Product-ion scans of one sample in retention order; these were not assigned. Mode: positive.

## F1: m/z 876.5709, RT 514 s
m/z;intensity
808.5851;100
146.9830;87
625.5239;68
749.5032;46
809.5759;43
184.0727;40
603.5327;38
626.5187;27
750.5101;21
810.6041;16
808.4868;14
809.4971;12
810.5612;12
627.5291;11
625.4363;11
749.4113;8
626.4418;7
809.3523;7
750.4386;7
604.5319;6
751.5236;6
623.4907;6
811.6169;6
164.9925;6
123.1118;5
111.1192;5
750.3829;5
625.3907;5

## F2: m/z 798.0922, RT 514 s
m/z;intensity
184.0723;100
786.5982;16
749.5081;9
787.6039;9
625.5124;8
146.9792;7
185.0755;5
750.5094;4
782.5642;4
788.6018;3
626.5164;2
783.5699;2
603.5291;2

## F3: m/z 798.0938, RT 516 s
m/z;intensity
184.0726;100
786.5992;16
749.5074;10
787.6010;8
146.9814;8
625.5171;8
185.0758;5
782.5679;5
750.5111;5
788.6090;4
626.5177;3
603.5334;2

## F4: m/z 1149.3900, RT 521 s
m/z;intensity
184.0725;100
725.5590;37
808.5825;26
703.5772;25
726.5632;22
809.5679;15
704.5729;13
786.6187;10
185.0689;10
666.4781;9
782.5642;9
787.6048;9
810.5740;8
787.5389;7
725.4556;6
783.5647;6
760.5436;5
667.4933;5
705.5893;5
705.5473;5
751.5184;5
786.5032;4
788.6024;4
725.3942;3
780.5554;3
727.5540;3
734.5616;3
198.0891;3

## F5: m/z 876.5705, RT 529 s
m/z;intensity
808.5838;100
146.9815;91
809.5913;59
749.5092;59
625.5128;49
603.5399;25
626.5185;23
750.5139;18
184.0750;17
810.5855;13
751.5164;12
625.4570;12
627.5338;7
749.3418;6
604.5430;6
164.9954;6
751.4613;5
752.5491;4
603.4600;4
604.5065;4
147.9863;4
524.2931;4
627.4934;4
465.2460;3
750.3109;3
750.4103;3
465.2165;3
469.2786;3

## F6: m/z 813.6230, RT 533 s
m/z;intensity
184.0728;100
146.9812;57
626.5182;33
809.5861;26
750.5152;21
627.5234;19
810.5909;19
751.5185;16
604.5370;13
605.5446;12
625.5142;8
628.5273;8
811.5937;7
752.5204;6
185.0752;6
164.9922;4
603.5328;3
466.2388;3
147.9845;3
749.5123;3
606.5463;3
148.9838;2

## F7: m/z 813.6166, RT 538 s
m/z;intensity
184.0728;100
146.9814;73
626.5189;36
809.5875;32
750.5142;29
627.5238;24
810.5923;23
751.5157;21
604.5368;17
605.5410;12
811.5939;11
625.5178;9
752.5233;8
628.5278;7
185.0767;6
147.9835;5
603.5298;4
164.9924;4
606.5453;4
148.9868;4
749.5043;3
466.2401;3
465.2397;2

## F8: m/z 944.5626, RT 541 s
m/z;intensity
808.5846;100
146.9821;69
809.5856;61
749.5120;43
625.5095;38
750.5123;22
626.5156;19
810.5865;13
603.5109;10
164.9902;8
808.4089;7
603.5566;7
604.5364;6
184.0658;4
188.0063;3
749.3913;3
749.3198;3
627.5178;3
267.2694;3
876.5760;3
263.2297;3
750.3809;3
812.5489;3
626.4218;3
751.4319;3
119.0881;3

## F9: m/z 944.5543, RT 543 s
m/z;intensity
808.5792;100
146.9824;47
749.5080;47
809.5817;43
625.5165;39
626.5081;27
750.5100;20
810.5718;14
603.5276;12
749.4379;10
751.5024;8
184.0741;7
146.9393;5
604.5281;5
603.4619;4
876.5751;4
808.3895;4
625.4222;3
811.5743;3
465.2334;3
811.6094;3
605.5364;3
177.1643;3
164.9968;3
627.4262;3
749.3005;3
809.4580;2
749.3745;2

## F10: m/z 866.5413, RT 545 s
m/z;intensity
808.5719;100
146.9809;81
625.5132;52
809.5861;45
749.5020;45
603.5311;22
750.5338;22
626.5057;21
750.5087;19
809.5314;16
810.5794;15
184.0713;14
604.5354;11
809.3513;10
749.4134;10
625.4267;10
627.4927;7
146.9272;7
465.2461;6
659.5811;6
603.4765;6
811.5533;6
164.9891;6

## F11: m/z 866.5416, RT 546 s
m/z;intensity
808.5821;100
146.9822;60
625.5141;49
749.4991;32
809.5862;24
626.5211;22
750.5129;19
808.4648;12
603.5265;11
184.0704;11
810.5853;11
604.5435;10
751.5176;8
164.9889;6
626.4559;6
808.4089;6
625.3365;5
749.3541;5
749.2985;5
751.4080;4
118.0662;4
627.5156;4
816.5555;4
137.1240;4
267.9982;4
443.2112;4
603.3364;4
727.5456;3

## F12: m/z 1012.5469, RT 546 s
m/z;intensity
808.5836;100
809.5866;44
808.5196;32
625.4908;24
750.5059;22
749.5080;21
146.9759;20
809.4792;14
810.5953;14
751.5104;12
184.0716;11
603.5291;10
626.5023;8
782.5501;8
749.4100;7
604.5583;6
787.6103;6
811.5869;6
808.3621;5
809.4183;5
808.2684;5
164.9910;5
876.5684;4

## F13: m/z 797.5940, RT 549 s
m/z;intensity
184.0731;100
786.6030;17
146.9813;15
749.5091;12
625.5138;9
787.6057;8
185.0775;8
750.5214;6
782.5693;5
626.5243;4
788.6095;4
723.4970;3
783.5775;3
603.5436;3
626.4820;2

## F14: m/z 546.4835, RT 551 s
m/z;intensity
546.4789;100
544.5337;14

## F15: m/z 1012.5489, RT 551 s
m/z;intensity
808.5842;100
809.5848;73
749.4977;40
146.9817;32
625.5083;23
810.5734;19
750.5062;12
810.6176;12
749.3647;8
750.4624;7
184.0728;7
751.4827;7
626.5256;7
603.5336;6
876.5952;6
188.0065;5
783.5716;5
625.4030;5
782.5865;5
626.4762;4
808.3741;4
184.0386;4
603.4991;4
812.5574;4
312.9075;4
780.5048;4
811.6008;4
812.6075;4

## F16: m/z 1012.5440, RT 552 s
m/z;intensity
808.5862;100
809.5873;38
749.5129;29
625.5098;18
146.9768;18
810.5827;14
750.5040;12
625.4340;8
751.5349;6
627.4951;4
626.5314;4
603.5274;4
185.0720;4
604.5405;4
146.9391;4
752.5123;4
723.5012;3
184.0702;3
603.4882;3
877.6424;3
877.5580;3
809.4373;3
751.2584;3
164.9176;3
626.4518;3

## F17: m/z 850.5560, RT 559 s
m/z;intensity
146.9817;100
782.5541;65
599.4932;33
723.4813;28
783.5684;25
184.0735;21
780.5499;19
721.4786;17
597.4838;17
724.5007;16
577.5133;14
722.4811;12
781.5590;11
782.4362;11
600.5038;10
601.5120;10
577.4700;8
575.5143;8
848.6377;7
781.5235;7
784.5670;7
783.4710;7
598.4688;6
787.5427;6
809.5248;6
784.4891;6
126.1434;6
575.4751;5

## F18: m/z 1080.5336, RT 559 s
m/z;intensity
808.5814;100
809.5825;61
750.4996;23
749.5237;20
810.5790;19
146.9780;14
625.5061;13
876.5205;9
625.4550;8
876.5829;8
603.4804;6
808.3138;6
811.6034;6
808.3938;5
184.0870;5
643.1415;4
751.5063;4

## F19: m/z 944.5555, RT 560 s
m/z;intensity
808.5840;100
809.5836;56
625.5172;46
749.5103;46
146.9808;40
750.5174;24
810.5929;19
626.5222;18
603.5349;14
751.5234;7
808.4323;7
809.4372;6
604.5413;6
164.9924;5
603.4496;5
465.2284;4
627.5212;4
811.5759;4
750.4041;3
876.6025;3
604.4671;3
749.3146;3
628.5307;2
146.9408;2
808.3303;2

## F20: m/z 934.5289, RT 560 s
m/z;intensity
808.5847;100
749.5003;58
146.9814;46
809.5961;34
625.5102;30
750.5128;25
810.5797;18
604.5358;15
626.5180;13
603.5425;10
749.4028;9
625.4326;9
723.4647;9
750.4626;9
808.4749;8
809.4761;8
808.4241;6
184.0656;6
782.5947;6
866.5273;5
752.5469;5
211.1171;5
810.5067;5
113.1341;4
783.5281;4
625.2952;4
869.5811;4

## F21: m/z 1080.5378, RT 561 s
m/z;intensity
808.5837;100
809.5924;37
749.4861;26
810.5939;18
750.5011;17
146.9828;11
626.5216;10
808.4557;9
625.5035;8
808.4121;8
782.5693;6
877.5753;6
184.0623;6
749.4377;5
876.5740;5
876.4543;5
808.3543;5
599.5053;4
809.4803;4
164.9853;4
780.5465;4
751.5238;4
811.6077;4
752.5031;4

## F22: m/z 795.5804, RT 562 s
m/z;intensity
184.0733;100
146.9814;19
786.6044;13
749.4981;11
782.5637;10
625.5142;10
787.6081;7
626.5206;7
185.0767;6
750.5097;4
723.4992;4
783.5620;4
780.5474;3
723.4609;3
599.5003;3
603.5375;2
604.5305;2

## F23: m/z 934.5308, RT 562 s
m/z;intensity
808.5880;100
146.9797;57
809.5734;49
749.5118;44
625.5161;36
626.5247;26
750.5242;25
603.5366;22
809.5074;20
810.5873;19
749.4574;18
604.5445;15
184.0680;11
751.5035;8
808.4456;7
625.4260;7
866.5200;7
605.5492;6
258.2071;6
146.9390;5
498.5017;5
782.5831;5
808.4095;5
146.8895;5
749.3896;5
796.6391;5
119.0732;5
682.4016;5

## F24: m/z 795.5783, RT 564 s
m/z;intensity
184.0733;100
146.9828;20
786.6035;16
749.5094;13
782.5678;10
625.5172;8
185.0765;7
782.5262;5
787.6069;5
600.5174;4
780.5373;4
737.4876;4
787.5750;4
735.4777;4
723.5061;4
626.5078;3
783.5806;3
560.4805;3
723.4637;3
750.5079;3
737.5309;3
603.5271;3
184.0070;3
599.4989;3
164.0104;3
736.4839;3
749.4545;3
164.9864;2

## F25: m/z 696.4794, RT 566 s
m/z;intensity
560.5023;100
561.5062;29
561.4747;26
562.5076;7
560.3820;5
569.3776;5
693.3886;4
560.3361;4
563.5054;3
560.8767;2
637.4500;2

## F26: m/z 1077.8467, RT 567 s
m/z;intensity
808.5893;100
809.5829;35
810.5909;14
749.5065;10
809.5128;9
750.5204;6
808.4438;5
876.5688;4
877.5942;3
520.4974;3
146.9958;3
806.5651;2
750.4767;2
811.5811;2
877.5515;2
521.4711;2
780.5607;2
808.3459;2

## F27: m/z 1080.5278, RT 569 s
m/z;intensity
808.5819;100
809.5829;63
749.5071;27
146.9848;22
625.5200;20
750.5024;16
810.5861;13
626.4956;9
625.4745;8
809.4673;8
811.5966;8
184.0724;7
603.5225;5
808.4424;5
164.9916;4
876.5591;4
783.5865;4
751.5192;4
877.5480;4
604.5488;3
782.5467;3
810.4762;3
752.4564;3
294.9476;3
783.4432;3
806.5396;3
545.4736;3
599.4346;3

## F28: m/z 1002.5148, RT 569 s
m/z;intensity
808.5865;100
809.5917;55
749.5063;45
146.9821;30
625.5133;27
750.5215;25
810.5685;18
749.4604;14
626.5254;13
809.5121;10
810.5211;8
603.5368;6
876.5615;6
811.5940;5
184.0611;5
627.5271;5
625.3700;5
862.6218;5
868.5416;5
604.5425;5
625.4293;4
877.5331;4
809.4141;4
146.9552;4
808.3892;4
867.5489;4
352.8976;4

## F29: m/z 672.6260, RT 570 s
m/z;intensity
672.6268;100
670.4460;3

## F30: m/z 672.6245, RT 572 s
m/z;intensity
672.6279;100
672.5061;10
672.4507;4
672.3612;2
672.2844;2

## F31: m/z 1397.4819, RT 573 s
m/z;intensity
808.5827;100
809.5873;74
810.5839;21
811.5956;12
749.4955;7
808.3588;6
808.4127;6
809.4240;5
877.5908;5
810.4803;4
876.5676;4
140.0736;3
749.4186;3
783.5864;3
782.5256;2
140.0572;2
877.5391;2

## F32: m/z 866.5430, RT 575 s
m/z;intensity
146.9819;100
808.5862;81
809.5989;57
625.5180;45
749.5068;38
626.5110;24
750.5096;20
810.6082;19
809.5130;13
625.4712;13
603.5319;12
751.5168;11
866.5451;11
465.2434;10
604.5214;8
164.9866;6
524.3078;6
750.3763;5
811.5242;5
808.3536;5
147.9741;5
158.9599;5
184.0820;5
627.4833;4
323.1329;4
750.4297;4
809.4336;4
245.2289;3

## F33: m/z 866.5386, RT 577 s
m/z;intensity
146.9811;100
808.5773;94
809.5864;54
625.5191;53
749.5143;49
603.5215;24
626.5225;23
750.5046;16
810.5986;16
866.5416;13
604.5359;12
750.4170;8
751.5074;7
465.2350;7
749.4050;6
811.5859;6
148.9930;5
799.6082;5
627.5369;5
604.4555;5
808.4108;5
811.5275;5
216.9238;4
158.9618;4
218.9156;4
563.5125;4
147.9868;4
216.9037;4

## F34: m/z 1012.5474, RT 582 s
m/z;intensity
808.5845;100
809.5841;59
749.5127;31
625.5182;25
146.9814;24
810.5942;20
750.5107;17
226.9517;9
809.4915;8
626.4976;8
626.5226;7
625.4475;5
810.5159;5
751.5230;5
808.4454;5
876.5972;5
811.5943;4
749.3972;4
603.5089;4
750.3912;3
465.2416;3
808.2764;3
877.5664;3
604.5519;2
810.4586;2
365.1255;2
751.3422;2
809.3623;2

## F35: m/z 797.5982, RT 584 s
m/z;intensity
184.0735;100
146.9804;23
782.5734;11
787.6078;11
749.5172;10
625.5195;10
750.5104;10
786.5987;7
186.0770;6
672.6224;5
780.5496;5
794.5928;4
626.5065;4
723.5047;4
782.5183;4
749.4429;4
783.5737;4
185.0784;4
737.4819;4
673.6460;4
597.4923;3
735.5023;3
604.5624;3
784.5733;3
613.4705;3
603.5383;3
599.5057;3
783.5248;3

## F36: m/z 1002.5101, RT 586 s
m/z;intensity
808.5848;100
809.5790;62
749.4981;39
146.9850;31
750.4976;22
810.5712;17
625.5162;14
626.5067;12
749.4429;11
876.5383;11
808.4373;9
216.9252;8
603.5193;8
782.5640;8
751.5305;7
226.9401;7
751.4706;5
867.5790;5
723.4772;5
164.9913;4
270.9583;4
750.3007;4
782.5029;4
228.9583;4

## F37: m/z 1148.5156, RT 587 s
m/z;intensity
808.5743;100
809.5776;64
749.5018;24
810.5776;19
876.5774;14
808.4625;14
625.4873;13
809.4812;10
184.0646;10
808.3887;9
750.4756;9
627.5207;7
294.9472;7
751.5388;6
750.5228;6
626.5292;6
226.9497;6
811.5984;5
146.9793;5
731.3579;5
877.5450;5
877.5906;5
604.5287;4
878.4651;4

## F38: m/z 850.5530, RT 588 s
m/z;intensity
146.9822;100
782.5724;74
723.4867;38
780.5566;25
783.5688;24
575.5028;21
599.5187;17
597.4673;15
599.4337;13
600.4996;12
782.4684;12
724.5198;11
724.4490;11
577.4897;10
781.5558;10
725.4764;9
725.5095;9
722.4830;8
721.4399;8
184.0683;8
578.5222;8
185.0646;8
577.4525;8
164.9885;7
784.5474;7
781.5148;6
204.9875;6
465.2383;6

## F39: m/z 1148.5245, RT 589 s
m/z;intensity
808.5842;100
809.5881;41
749.4974;17
876.5715;16
810.6068;13
750.5231;10
877.5768;9
146.9805;9
810.5647;9
625.5229;7
625.4893;7
945.5866;7
782.5628;6
810.4803;5
184.0717;5
810.4073;5
780.5569;5
809.4672;5
868.5367;4
758.5511;4
625.4401;4
910.5560;4
750.4343;4
946.5778;4

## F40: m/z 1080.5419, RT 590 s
m/z;intensity
808.5852;100
809.5912;54
749.5134;20
810.5931;20
146.9795;14
750.5021;13
625.5071;11
626.5234;9
559.5238;5
810.5273;4
603.5249;4
876.5556;4
811.6136;3
876.5269;3
751.5176;3
782.5930;3
782.5042;3
808.4048;3
226.9531;3
877.5567;3
877.5950;2
184.0572;2
780.5770;2
270.9934;2
878.5739;2

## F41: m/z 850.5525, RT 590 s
m/z;intensity
146.9832;100
782.5721;75
783.5717;42
723.4997;34
599.4992;27
721.4887;19
780.5665;16
597.4891;14
784.5903;14
600.4928;13
577.5067;13
723.4465;13
782.4600;12
724.4890;11
781.5580;11
467.2427;11
601.5143;9
164.9174;9
216.9222;9
578.5250;9
722.4855;9
184.0735;8
598.4794;8
158.9713;8
164.9855;8
780.5250;7
109.0996;7
667.4465;7

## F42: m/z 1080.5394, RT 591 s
m/z;intensity
808.5841;100
809.5940;35
749.5102;23
808.4841;20
625.5210;12
146.9844;11
810.5603;11
750.5144;11
811.5883;9
876.5687;9
809.4729;6
625.4742;5
750.4437;5
226.9500;5
808.3591;5
782.5739;4
751.5125;4
877.5526;4
603.5230;3
749.3588;3
810.4927;3
808.2672;3
528.3467;3
782.5265;3
627.4662;3
809.4037;3
894.5400;2
878.5773;2

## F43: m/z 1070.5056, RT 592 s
m/z;intensity
808.5815;100
809.5825;39
749.5126;28
146.9792;20
750.5234;14
625.5058;11
810.5557;11
808.4542;11
866.5408;11
876.5685;9
626.5219;7
782.5730;5
723.5066;5
406.3151;5
809.4348;4
405.1562;4
407.2112;4
867.5739;4
407.2844;4
603.5363;4
134.9890;4
783.5547;4
835.6169;4
294.9371;4
749.3253;4
808.3890;4
780.4772;4
867.6367;4

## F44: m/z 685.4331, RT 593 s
m/z;intensity
685.4340;100

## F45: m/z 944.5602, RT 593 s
m/z;intensity
808.5846;100
146.9822;54
809.5818;49
625.5121;43
749.5038;41
750.5153;18
810.5975;18
603.5341;16
626.5233;14
604.5345;6
627.5184;6
278.1835;6
809.4932;6
751.5267;5
749.3992;5
811.5920;4
164.9959;4
751.5027;4
686.4463;4
465.2424;4
279.1993;3
283.2205;3
625.3544;3
685.4366;3
876.5861;3
280.1941;3
810.4506;2
216.9236;2

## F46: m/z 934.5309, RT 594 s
m/z;intensity
808.5753;100
146.9798;64
274.2734;51
809.5850;46
271.1906;42
749.5187;41
625.5171;39
273.0968;24
626.5134;20
269.2100;19
750.5219;19
267.1528;18
808.4639;17
604.5378;17
685.4182;16
274.2125;15
272.2536;15
810.6099;14
164.9951;14
627.5371;13
274.1753;12
625.3964;12
810.5497;11
216.9269;11
603.5515;9
782.5698;9
273.1388;9
751.5225;9

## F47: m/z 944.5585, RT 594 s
m/z;intensity
808.5829;100
809.5844;42
749.5093;36
146.9814;36
625.5184;29
750.5060;19
603.5349;16
810.5802;14
626.5237;14
808.4193;7
604.5312;7
751.5088;6
685.4365;6
749.4045;5
749.3710;4
283.2219;4
216.9209;4
809.4447;4
278.1844;4
811.5876;4
524.3056;3
626.4515;3
750.4076;3
164.9894;3
627.5248;3
279.1890;3
686.4137;2
808.3158;2

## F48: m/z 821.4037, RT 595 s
m/z;intensity
685.4308;100
686.4378;53
184.0708;26
146.9796;23
687.4523;12
685.2096;8
157.0864;7
158.1509;6
222.0137;5
153.1296;5
641.5549;5
641.5013;5
226.9440;4
641.6086;4
765.5146;4
216.9201;4
161.0685;4
157.0337;4
184.0367;4

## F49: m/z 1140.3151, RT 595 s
m/z;intensity
808.5806;100
809.5842;47
810.5659;12
876.5674;8
749.5176;7
750.5247;5
686.4324;3
749.4167;3
877.5527;3
146.9834;3
866.5355;3
808.3704;3
877.5164;3
867.4834;3
626.5046;2
781.5564;2
478.8386;2
804.5506;2
866.4998;2
807.3948;2

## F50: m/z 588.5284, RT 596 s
m/z;intensity
588.5280;100
549.3652;1

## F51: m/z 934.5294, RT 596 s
m/z;intensity
808.5787;100
146.9829;70
749.5132;53
625.5178;44
809.5792;41
750.5273;29
626.5190;24
810.5953;22
750.4965;20
783.6165;11
809.4785;11
274.2755;10
603.5469;10
604.5374;9
749.4254;9
465.2422;9
750.4400;8
274.2166;8
164.9909;8
226.9341;8
627.4714;7
626.4434;7
751.5197;7
273.0911;7
810.5015;6
271.1880;6
200.9514;6
723.5029;6

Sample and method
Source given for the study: animalia
Instrument: maXis
Preparation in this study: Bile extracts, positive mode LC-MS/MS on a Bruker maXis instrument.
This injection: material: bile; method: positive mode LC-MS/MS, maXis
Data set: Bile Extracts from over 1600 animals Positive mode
